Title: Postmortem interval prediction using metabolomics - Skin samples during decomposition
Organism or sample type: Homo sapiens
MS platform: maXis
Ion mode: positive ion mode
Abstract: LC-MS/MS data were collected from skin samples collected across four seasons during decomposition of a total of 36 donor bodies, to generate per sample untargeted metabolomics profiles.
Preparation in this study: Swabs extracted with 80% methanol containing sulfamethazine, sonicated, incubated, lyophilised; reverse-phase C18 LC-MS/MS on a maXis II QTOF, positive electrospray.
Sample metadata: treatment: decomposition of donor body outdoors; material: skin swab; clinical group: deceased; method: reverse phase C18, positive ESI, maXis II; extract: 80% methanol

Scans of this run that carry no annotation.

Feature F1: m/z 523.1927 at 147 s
MEDIUM (5-25%): 337.047, 498.461, 281.124, 365.120, 228.875, 95.015
STRONG (25-60%): 283.149, 338.107, 283.115
VERY STRONG (above 60% of base peak): 337.104

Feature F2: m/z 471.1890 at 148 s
MEDIUM (5-25%): 243.084, 301.092, 469.139, 283.158, 259.092, 283.099
STRONG (25-60%): 233.080, 233.048
VERY STRONG (above 60% of base peak): 471.187, 261.109

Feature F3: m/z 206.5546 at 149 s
STRONG (25-60%): 204.942, 159.080, 165.080, 109.054, 123.084, 205.050, 121.048, 142.093
VERY STRONG (above 60% of base peak): 106.041, 149.097

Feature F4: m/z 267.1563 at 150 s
MEDIUM (5-25%): 255.153, 172.122, 171.094, 265.142, 99.041, 125.062, 161.097
STRONG (25-60%): 263.058
VERY STRONG (above 60% of base peak): 249.108, 267.154

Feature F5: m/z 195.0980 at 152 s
WEAK (below 5%): 161.079, 133.084, 135.105, 179.078, 89.055, 90.949
MEDIUM (5-25%): 135.041, 113.097, 192.871
VERY STRONG (above 60% of base peak): 195.096

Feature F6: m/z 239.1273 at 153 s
MEDIUM (5-25%): 164.056, 165.071, 204.112, 177.101, 105.034, 141.089
STRONG (25-60%): 164.081, 223.135
VERY STRONG (above 60% of base peak): 239.124, 163.072

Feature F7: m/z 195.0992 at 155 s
MEDIUM (5-25%): 158.092, 107.083, 177.116, 177.092, 81.030, 112.967, 148.114, 129.052, 177.053
VERY STRONG (above 60% of base peak): 195.099

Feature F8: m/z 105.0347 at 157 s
MEDIUM (5-25%): 78.047
VERY STRONG (above 60% of base peak): 105.031

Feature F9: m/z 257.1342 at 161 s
WEAK (below 5%): 131.083, 167.118, 197.014, 105.034, 239.125, 205.089, 161.087, 166.095
MEDIUM (5-25%): 163.076
VERY STRONG (above 60% of base peak): 257.133

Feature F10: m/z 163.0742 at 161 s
MEDIUM (5-25%): 105.017, 131.048
VERY STRONG (above 60% of base peak): 163.070

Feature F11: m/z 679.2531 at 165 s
WEAK (below 5%): 367.192, 366.083, 367.146
MEDIUM (5-25%): 366.136, 338.110
STRONG (25-60%): 337.104
VERY STRONG (above 60% of base peak): 365.135

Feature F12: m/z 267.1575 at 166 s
WEAK (below 5%): 181.065, 249.143, 221.155, 248.226, 250.129, 105.035
MEDIUM (5-25%): 249.110, 265.142, 245.047
VERY STRONG (above 60% of base peak): 267.154

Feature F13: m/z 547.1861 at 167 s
WEAK (below 5%): 213.082, 308.121, 367.081, 319.120
MEDIUM (5-25%): 233.081, 233.044, 545.192, 339.089
STRONG (25-60%): 338.109
VERY STRONG (above 60% of base peak): 337.105

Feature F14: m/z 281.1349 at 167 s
MEDIUM (5-25%): 279.099, 165.088, 265.246, 95.084, 85.096, 229.039, 247.243, 97.063, 177.088
VERY STRONG (above 60% of base peak): 281.137

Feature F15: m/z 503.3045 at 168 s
MEDIUM (5-25%): 131.043, 292.121, 134.092, 293.098, 223.056
STRONG (25-60%): 291.120, 89.063, 265.123
VERY STRONG (above 60% of base peak): 267.160, 261.105

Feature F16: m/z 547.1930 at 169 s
WEAK (below 5%): 338.047, 365.147, 104.105, 291.121
MEDIUM (5-25%): 233.074, 292.127, 307.159, 339.104
STRONG (25-60%): 338.103
VERY STRONG (above 60% of base peak): 337.104

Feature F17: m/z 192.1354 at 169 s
VERY STRONG (above 60% of base peak): 174.094, 105.069, 107.085, 131.083, 167.039, 105.092, 122.092, 175.098, 189.046

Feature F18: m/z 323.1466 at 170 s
MEDIUM (5-25%): 249.115, 321.130, 321.200, 277.118, 283.010, 151.029, 161.062, 114.957, 284.053
VERY STRONG (above 60% of base peak): 323.149

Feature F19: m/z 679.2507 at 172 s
WEAK (below 5%): 338.061, 339.110, 151.030, 365.040
MEDIUM (5-25%): 338.102, 181.041, 367.141
STRONG (25-60%): 337.104, 366.140
VERY STRONG (above 60% of base peak): 365.133

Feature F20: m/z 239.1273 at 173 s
MEDIUM (5-25%): 149.100, 221.128, 127.065, 83.057, 220.120, 175.108
STRONG (25-60%): 164.083, 105.030
VERY STRONG (above 60% of base peak): 163.071, 239.124

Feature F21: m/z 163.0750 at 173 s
STRONG (25-60%): 123.074, 131.051, 123.012, 140.983
VERY STRONG (above 60% of base peak): 105.033

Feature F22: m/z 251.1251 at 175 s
MEDIUM (5-25%): 174.136, 171.077, 189.079, 173.107, 234.137, 105.068, 249.124, 169.088, 173.052
VERY STRONG (above 60% of base peak): 251.124

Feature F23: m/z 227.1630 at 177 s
MEDIUM (5-25%): 191.136, 167.142, 127.077, 123.079, 128.108, 149.090
STRONG (25-60%): 109.101
VERY STRONG (above 60% of base peak): 127.111, 209.153, 227.161

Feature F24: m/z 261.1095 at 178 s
MEDIUM (5-25%): 227.162, 243.116, 179.113, 191.140, 105.022, 243.075, 225.107, 245.211, 225.152
VERY STRONG (above 60% of base peak): 261.106

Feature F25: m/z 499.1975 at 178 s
MEDIUM (5-25%): 181.048, 185.114, 273.105, 338.113, 333.160, 338.092, 315.081, 252.096
STRONG (25-60%): 267.158
VERY STRONG (above 60% of base peak): 337.107

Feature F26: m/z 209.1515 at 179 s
MEDIUM (5-25%): 123.080, 149.089, 105.022, 151.117, 110.099, 135.129, 165.024
STRONG (25-60%): 149.062, 191.145
VERY STRONG (above 60% of base peak): 209.150

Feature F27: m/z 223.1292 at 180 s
MEDIUM (5-25%): 194.048, 207.131, 205.018, 207.033, 177.133, 146.101, 197.987, 167.063, 167.113
VERY STRONG (above 60% of base peak): 223.130

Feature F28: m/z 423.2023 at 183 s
MEDIUM (5-25%): 193.080, 161.058, 405.191, 107.050, 261.115, 355.159, 168.074, 251.127
STRONG (25-60%): 387.190
VERY STRONG (above 60% of base peak): 167.069

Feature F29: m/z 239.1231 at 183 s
MEDIUM (5-25%): 193.051, 205.057, 208.045, 178.125, 151.042, 203.176, 131.086
STRONG (25-60%): 105.033
VERY STRONG (above 60% of base peak): 163.075, 239.124

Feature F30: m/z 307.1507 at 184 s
WEAK (below 5%): 205.126, 129.063, 163.074, 208.123, 121.062, 259.087, 189.127
MEDIUM (5-25%): 305.136, 289.140
VERY STRONG (above 60% of base peak): 307.151
